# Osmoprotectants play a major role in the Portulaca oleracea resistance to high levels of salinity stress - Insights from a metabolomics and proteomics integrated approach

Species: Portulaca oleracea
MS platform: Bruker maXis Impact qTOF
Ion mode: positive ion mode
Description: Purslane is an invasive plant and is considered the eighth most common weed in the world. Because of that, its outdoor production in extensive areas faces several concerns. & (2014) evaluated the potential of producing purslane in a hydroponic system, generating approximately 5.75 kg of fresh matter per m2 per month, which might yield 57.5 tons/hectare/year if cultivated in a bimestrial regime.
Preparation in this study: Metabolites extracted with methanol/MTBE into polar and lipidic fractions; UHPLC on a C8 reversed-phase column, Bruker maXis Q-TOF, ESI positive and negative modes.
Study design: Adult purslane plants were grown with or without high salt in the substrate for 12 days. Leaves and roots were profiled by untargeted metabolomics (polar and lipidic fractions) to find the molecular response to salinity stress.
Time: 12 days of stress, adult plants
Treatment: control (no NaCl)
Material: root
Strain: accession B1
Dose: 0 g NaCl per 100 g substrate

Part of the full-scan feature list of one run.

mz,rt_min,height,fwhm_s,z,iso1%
489.804,17.40,1.1e3,10,-,-
433.332,17.40,9.5e2,9,-,-
867.737,17.40,9.1e2,4,-,-
925.658,17.40,7.8e2,4,2,115
505.854,17.41,9.9e2,8,-,-
838.597,17.41,8.2e2,13,-,-
491.837,17.41,8.6e2,16,-,-
681.491,17.41,7.9e2,4,-,-
720.189,17.41,7.3e2,5,-,-
1012.724,17.42,8.9e2,7,-,-
361.027,17.44,1.0e3,34,-,-
513.841,17.44,9.8e2,8,-,-
531.852,17.44,9.2e2,10,-,-
908.858,17.44,7.9e2,12,-,-
758.883,17.46,1.0e3,21,-,-
867.618,17.46,9.8e2,42,-,-
849.771,17.46,8.6e2,8,-,-
874.965,17.46,7.8e2,9,-,-
855.619,17.46,8.0e2,9,-,-
430.913,17.47,7.8e2,6,-,-
739.870,17.47,6.8e2,4,-,-
453.783,17.48,8.2e2,13,-,-
839.098,17.49,1.0e3,16,-,-
797.577,17.49,6.8e2,6,-,-
722.515,17.50,9.7e2,6,-,-
925.660,17.50,9.0e2,6,-,-
720.188,17.50,7.5e2,4,-,-
897.139,17.51,1.0e3,25,-,-
836.271,17.51,8.1e2,7,-,-
888.800,17.51,8.0e2,14,-,-
984.201,17.51,6.7e2,6,-,-
482.405,17.51,9.0e2,22,-,-
739.201,17.51,8.1e2,13,3,118
531.851,17.52,8.6e2,8,-,-
654.332,17.52,8.4e2,4,-,-
1042.243,17.52,8.2e2,13,-,-
781.059,17.52,6.9e2,4,-,-
523.864,17.52,6.8e2,2,-,-
954.681,17.53,8.5e2,4,-,-
1129.308,17.53,7.4e2,5,-,-
360.323,17.53,6.8e2,4,-,-
470.331,17.54,8.4e2,23,-,-
926.815,17.55,1.2e3,14,-,-
623.030,17.55,8.3e2,6,-,-
751.535,17.56,8.2e2,15,-,-
433.333,17.56,9.8e2,2,-,-
378.898,17.56,9.4e2,4,-,-
797.244,17.56,8.9e2,6,-,-
438.378,17.57,8.1e2,16,-,-
846.701,17.59,1.1e3,16,-,-
826.770,17.59,8.2e2,7,-,-
308.194,17.59,7.8e2,8,-,-
752.034,17.59,7.0e2,3,-,-
722.514,17.60,1.0e3,6,2,64
955.181,17.60,9.9e2,17,-,-
829.722,17.61,1.0e3,20,1,73
927.820,17.61,9.1e2,10,-,-
1041.741,17.61,8.2e2,5,-,-
778.231,17.61,7.9e2,3,-,-
857.747,17.62,9.2e2,11,-,-
816.924,17.62,9.0e2,27,-,-
796.736,17.62,8.4e2,7,-,-
894.646,17.62,7.7e2,3,-,-
489.805,17.62,7.1e2,4,-,-
983.703,17.62,7.0e2,4,2,84
378.899,17.63,8.0e2,3,-,-
857.696,17.63,7.7e2,16,-,-
758.549,17.63,7.6e2,9,-,-
397.382,17.64,1.3e3,36,-,-
681.491,17.65,1.1e3,8,-,-
874.965,17.65,7.7e2,15,-,-
473.826,17.66,8.0e2,4,-,-
468.389,17.66,7.1e2,8,-,-
441.297,17.67,1.0e3,52,-,-
739.538,17.67,8.6e2,7,-,-
797.578,17.67,7.7e2,13,-,-
591.608,17.68,8.3e2,12,-,-
720.524,17.68,7.2e2,4,-,-
777.896,17.69,8.6e2,13,-,-
433.331,17.69,8.0e2,5,-,-
900.738,17.69,7.4e2,3,-,-
523.861,17.70,9.6e2,3,-,-
849.770,17.70,9.4e2,6,-,-
388.253,17.70,8.2e2,5,-,-
681.159,17.71,7.2e2,5,-,-
926.160,17.71,9.0e2,24,-,-
894.315,17.72,7.4e2,8,-,-
453.783,17.76,1.2e3,6,-,-
505.853,17.76,9.4e2,12,-,-
855.618,17.76,7.6e2,6,-,-
388.253,17.76,9.4e2,3,-,-
1013.224,17.76,9.1e2,5,-,-
896.639,17.76,9.1e2,14,-,-
758.547,17.76,8.2e2,6,-,-
299.257,17.77,7.6e2,4,-,-
473.826,17.77,7.4e2,7,-,-
379.012,17.78,9.4e2,5,-,-
837.770,17.78,7.6e2,8,-,-
915.818,17.78,7.2e2,4,-,-
759.219,17.79,1.1e3,97,-,-
479.238,17.79,1.0e3,5,-,-
720.189,17.79,8.7e2,7,-,-
888.803,17.79,8.3e2,2,-,-
662.148,17.79,7.9e2,8,-,-
832.721,17.81,7.8e2,6,-,-
739.203,17.81,8.7e2,8,-,-
424.894,17.81,7.1e2,3,-,-
470.332,17.82,1.2e3,22,-,-
367.113,17.82,9.8e2,60,-,-
796.735,17.82,8.7e2,4,-,-
780.553,17.82,8.4e2,3,-,-
815.743,17.82,7.9e2,6,-,-
693.492,17.82,7.1e2,5,-,-
681.492,17.83,1.0e3,4,-,-
810.782,17.84,1.0e3,8,-,-
522.596,17.84,1.0e3,32,-,-
831.718,17.84,9.0e2,13,-,-
954.680,17.84,8.5e2,17,-,-
810.076,17.84,7.5e2,3,-,-
914.813,17.84,7.0e2,7,-,-
810.770,17.85,9.6e2,6,-,-
700.840,17.85,9.2e2,13,-,-
438.380,17.85,6.8e2,4,-,-
781.059,17.86,8.9e2,9,-,-
378.900,17.86,8.2e2,15,-,-
839.787,17.86,7.0e2,4,-,-
904.822,17.86,1.3e3,23,-,-
550.627,17.86,1.1e3,6,-,-
409.382,17.86,9.1e2,9,-,-
1013.226,17.86,7.4e2,3,-,-
897.140,17.87,8.5e2,9,-,-
913.662,17.87,7.9e2,10,-,-
720.189,17.88,1.0e3,13,-,-
836.270,17.88,9.4e2,13,-,-
751.534,17.88,8.0e2,3,2,102
846.700,17.88,7.2e2,4,-,-
491.837,17.89,9.0e2,32,-,-
926.666,17.89,7.8e2,5,-,-
361.027,17.90,1.2e3,33,-,-
955.182,17.90,1.1e3,22,-,-
809.575,17.90,9.4e2,15,-,-
587.356,17.90,8.8e2,29,-,-
868.119,17.91,9.2e2,21,-,-
297.242,17.91,8.5e2,12,-,-
778.230,17.91,1.1e3,6,-,-
482.403,17.91,8.7e2,8,-,-
723.015,17.91,7.3e2,4,-,-
780.555,17.92,8.8e2,28,2,86
925.660,17.94,1.1e3,13,-,-
908.773,17.94,1.0e3,13,-,-
777.896,17.94,9.6e2,8,-,-
816.925,17.94,8.4e2,17,-,-
894.649,17.95,9.9e2,7,-,-
810.751,17.95,7.0e2,3,-,-
549.406,17.96,1.1e3,100,-,-
855.619,17.97,7.9e2,9,-,-
1071.265,17.97,7.8e2,7,-,-
836.768,17.97,7.3e2,10,-,-
486.305,17.97,6.8e2,8,-,-
868.119,17.98,9.6e2,8,-,-
954.681,17.98,8.9e2,20,-,-
379.014,17.98,7.2e2,3,-,-
654.332,17.99,7.8e2,9,-,-
809.575,17.99,7.2e2,3,2,109
550.627,18.00,8.4e2,3,-,-
513.841,18.00,8.4e2,4,-,-
925.751,18.01,1.0e3,16,-,-
680.478,18.01,7.8e2,11,-,-
900.800,18.01,7.4e2,4,-,-
1012.722,18.01,1.0e3,5,-,-
433.331,18.01,9.0e2,8,-,-
874.781,18.02,9.6e2,15,-,-
664.460,18.03,1.0e3,6,-,-
453.783,18.03,9.2e2,5,-,-
722.513,18.03,8.4e2,18,-,-
739.535,18.03,8.1e2,8,-,-
479.237,18.03,7.7e2,5,-,-
308.192,18.04,6.9e2,7,-,-
797.577,18.05,1.0e3,14,-,-
397.272,18.05,9.6e2,5,-,-
458.261,18.05,8.8e2,24,-,-
739.868,18.06,7.6e2,5,-,-
839.789,18.06,7.4e2,9,-,-
839.098,18.06,7.2e2,2,-,-
984.203,18.07,8.4e2,7,-,-
758.882,18.08,9.2e2,9,-,-
355.011,18.08,6.9e2,6,-,-
513.842,18.08,6.8e2,4,-,-
838.598,18.09,1.0e3,15,-,-
301.140,18.10,1.3e3,68,-,-
430.912,18.10,9.9e2,8,-,-
482.405,18.11,9.0e2,10,-,-
983.700,18.11,7.3e2,9,-,-
654.331,18.11,6.9e2,4,-,-
719.853,18.12,1.0e3,8,3,87
353.267,18.12,7.9e2,7,-,-
550.628,18.12,7.8e2,10,-,-
424.362,18.12,7.6e2,3,-,-
810.076,18.13,9.7e2,4,-,-
810.750,18.13,6.7e2,8,-,-
424.896,18.14,8.8e2,25,-,-
875.301,18.14,7.0e2,5,-,-
855.620,18.15,8.8e2,6,-,-
778.231,18.16,8.5e2,14,-,-
1013.224,18.16,7.2e2,14,-,-
526.429,18.16,6.9e2,5,-,-
960.893,18.16,1.2e3,20,1,74
531.851,18.16,9.2e2,3,-,-
836.268,18.16,7.9e2,11,-,-
453.785,18.16,7.6e2,8,-,-
809.577,18.16,7.0e2,4,-,-
859.714,18.18,9.8e2,18,-,-
896.640,18.18,9.7e2,15,-,-
848.771,18.18,7.1e2,3,-,-
693.493,18.18,7.1e2,6,-,-
816.923,18.19,8.4e2,4,-,-
324.152,18.20,1.1e3,71,-,-
1012.723,18.20,7.0e2,5,-,-
758.885,18.21,8.4e2,4,-,-
822.754,18.21,6.8e2,7,-,-
523.862,18.21,9.9e2,6,-,-
867.619,18.21,7.7e2,7,2,128
897.139,18.22,9.4e2,9,-,-
925.659,18.23,8.9e2,17,2,82
984.204,18.23,7.1e2,4,-,-
1041.744,18.24,1.0e3,7,-,-
441.297,18.25,1.0e3,19,-,-
894.317,18.25,7.1e2,4,-,-
470.331,18.26,9.7e2,20,-,-
300.930,18.26,8.8e2,3,-,-
513.841,18.26,7.5e2,7,-,-
468.390,18.26,7.0e2,9,-,-
587.357,18.26,1.1e3,23,-,-
929.834,18.27,8.8e2,11,-,-
336.928,18.27,7.4e2,4,-,-
344.226,18.28,8.1e2,4,-,-
1222.987,18.29,7.9e2,3,-,-
664.463,18.30,1.0e3,17,-,-
531.852,18.30,9.2e2,5,-,-
871.710,18.30,7.8e2,2,-,-
378.900,18.31,1.1e3,12,-,-
438.378,18.31,7.0e2,5,-,-
368.880,18.31,8.4e2,5,-,-
486.305,18.31,7.5e2,3,-,-
928.830,18.32,9.5e2,14,-,-
430.912,18.33,9.0e2,17,-,-
316.869,18.36,1.1e3,38,-,-
907.767,18.36,6.8e2,7,-,-
430.243,18.38,1.1e3,114,-,-
959.962,18.39,9.0e2,5,-,-
300.929,18.40,7.6e2,5,-,-
549.406,18.40,7.3e2,9,-,-
949.760,18.41,1.3e3,12,-,-
371.228,18.42,7.2e2,4,-,-
306.894,18.43,9.9e2,20,-,-
297.878,18.45,1.1e3,31,-,-
356.909,18.45,8.6e2,9,-,-
378.900,18.45,7.0e2,5,-,-
436.868,18.46,1.0e3,8,-,-
381.296,18.46,7.2e2,9,-,-
297.242,18.47,9.6e2,9,-,-
473.827,18.48,9.8e2,27,-,-
371.227,18.50,8.6e2,2,-,-
388.254,18.50,8.6e2,6,-,-
1521.968,18.50,7.0e2,6,-,-
513.841,18.50,9.9e2,13,-,-
322.826,18.53,1.1e3,38,-,-
368.882,18.57,9.7e2,21,-,-
300.842,18.59,8.6e2,6,-,-
306.892,18.60,8.8e2,7,-,-
531.851,18.61,1.3e3,8,-,-
448.350,18.65,6.8e2,3,-,-
420.792,18.65,6.9e2,11,-,-
404.821,18.68,1.0e3,20,-,-
426.801,18.68,9.3e2,7,-,-
492.838,18.68,7.1e2,5,-,-
471.865,18.70,7.8e2,5,-,-
300.843,18.73,9.0e2,4,-,-
506.853,18.80,7.1e2,9,-,-
339.343,18.82,7.5e2,6,-,-
368.884,18.82,6.9e2,5,-,-
509.848,18.83,9.8e2,30,-,-
362.925,18.85,8.3e2,10,-,-
306.141,18.89,1.0e3,13,-,-
294.878,18.91,1.0e3,74,-,-
430.852,18.92,1.0e3,11,-,-
513.838,18.94,7.2e2,5,-,-
362.925,18.98,8.2e2,3,-,-
492.835,18.99,9.3e2,7,-,-
371.227,18.99,9.2e2,13,-,-
477.821,19.04,7.0e2,4,-,-
344.227,19.05,1.1e3,83,-,-
299.873,19.05,9.0e2,13,-,-
453.784,19.07,9.4e2,9,-,-
315.155,19.08,9.7e2,19,-,-
495.832,19.09,8.6e2,8,-,-
923.010,19.13,7.1e2,12,-,-
378.900,19.15,7.4e2,4,-,-
506.851,19.19,8.3e2,13,-,-
372.318,19.19,7.0e2,11,-,-
371.227,19.20,1.0e3,6,-,-
548.399,19.21,9.5e2,12,-,-
492.836,19.23,8.7e2,7,-,-
495.833,19.25,8.7e2,10,-,-
350.894,19.27,8.8e2,7,-,-
353.265,19.28,7.7e2,8,-,-
477.822,19.31,8.4e2,8,-,-
371.227,19.32,9.4e2,5,-,-
1521.968,19.33,7.1e2,5,-,-
306.141,19.35,8.2e2,28,-,-
378.902,19.36,8.6e2,5,-,-
440.871,19.37,8.7e2,13,-,-
430.851,19.38,8.4e2,12,-,-
492.837,19.38,7.8e2,4,-,-
372.320,19.38,7.7e2,7,-,-
315.156,19.40,7.8e2,5,-,-
299.258,19.40,7.2e2,3,-,-
300.895,19.44,1.0e3,12,-,-
453.783,19.44,7.8e2,5,-,-
345.138,19.45,8.2e2,18,-,-
372.885,19.45,7.6e2,11,-,-
506.852,19.45,7.3e2,16,-,-
322.914,19.45,7.0e2,4,-,-
372.318,19.47,8.3e2,5,-,-
300.200,19.47,7.4e2,4,-,-
373.934,19.49,8.0e2,9,-,-
492.834,19.49,7.0e2,5,-,-
654.331,19.50,7.1e2,2,-,-
299.873,19.50,9.9e2,16,-,-
490.859,19.50,9.5e2,7,-,-
438.379,19.50,8.2e2,6,-,-
350.892,19.50,7.4e2,6,-,-
495.831,19.52,1.0e3,7,-,-
339.343,19.52,7.7e2,8,-,-
300.899,19.53,7.2e2,6,-,-
509.848,19.54,1.2e3,29,-,-
391.342,19.54,7.0e2,2,-,-
453.785,19.55,9.4e2,4,-,-
306.142,19.55,7.0e2,3,-,-
397.271,19.58,1.0e3,6,-,-
492.841,19.58,7.2e2,2,-,-
306.141,19.61,9.3e2,21,-,-
330.174,19.63,8.2e2,5,-,-
373.932,19.63,7.8e2,4,-,-
654.331,19.63,6.9e2,9,-,-
490.861,19.65,1.0e3,6,-,-
524.863,19.67,7.4e2,7,-,-
482.404,19.69,1.0e3,24,-,-
693.494,19.69,7.3e2,7,-,-
722.514,19.69,6.9e2,7,-,-
468.388,19.70,7.2e2,4,-,-
492.837,19.71,7.6e2,7,-,-
362.866,19.72,1.2e3,36,-,-
306.894,19.73,1.3e3,25,-,-
339.344,19.73,9.2e2,8,-,-
495.833,19.74,8.1e2,8,-,-
330.175,19.74,7.0e2,4,-,-
299.873,19.75,1.1e3,8,-,-
397.269,19.75,1.0e3,8,-,-
340.257,19.76,7.2e2,4,-,-
448.350,19.77,7.2e2,7,-,-
923.010,19.77,7.1e2,5,-,-
315.155,19.80,8.1e2,14,-,-
359.315,19.80,7.5e2,6,-,-
378.901,19.83,8.7e2,6,-,-
297.241,19.84,7.0e2,3,-,-
406.328,19.85,8.9e2,11,-,-
490.857,19.85,8.3e2,5,-,-
477.818,19.87,7.4e2,2,-,-
473.828,19.88,1.3e3,31,-,-
300.896,19.88,1.1e3,18,-,-
372.319,19.89,9.3e2,30,-,-
868.116,19.89,8.2e2,11,-,-
521.771,19.89,1.1e3,3,-,-
503.821,19.89,9.5e2,3,-,-
513.841,19.90,1.2e3,10,-,-
372.889,19.90,8.6e2,6,-,-
345.142,19.93,9.0e2,9,-,-
923.006,19.93,8.4e2,2,-,-
397.270,19.93,7.9e2,8,-,-
654.329,19.96,6.9e2,5,-,-
372.885,19.98,7.8e2,6,-,-
526.430,19.99,9.9e2,6,-,-
509.848,19.99,7.6e2,11,-,-
781.057,19.99,6.8e2,3,-,-
299.873,19.99,9.0e2,10,-,-
294.878,19.99,8.0e2,9,-,-
693.493,20.01,7.4e2,8,-,-
430.910,20.04,8.5e2,12,-,-
495.831,20.05,1.1e3,16,-,-
490.857,20.05,7.7e2,7,-,-
751.536,20.08,7.6e2,5,-,-
360.322,20.09,7.3e2,4,-,-
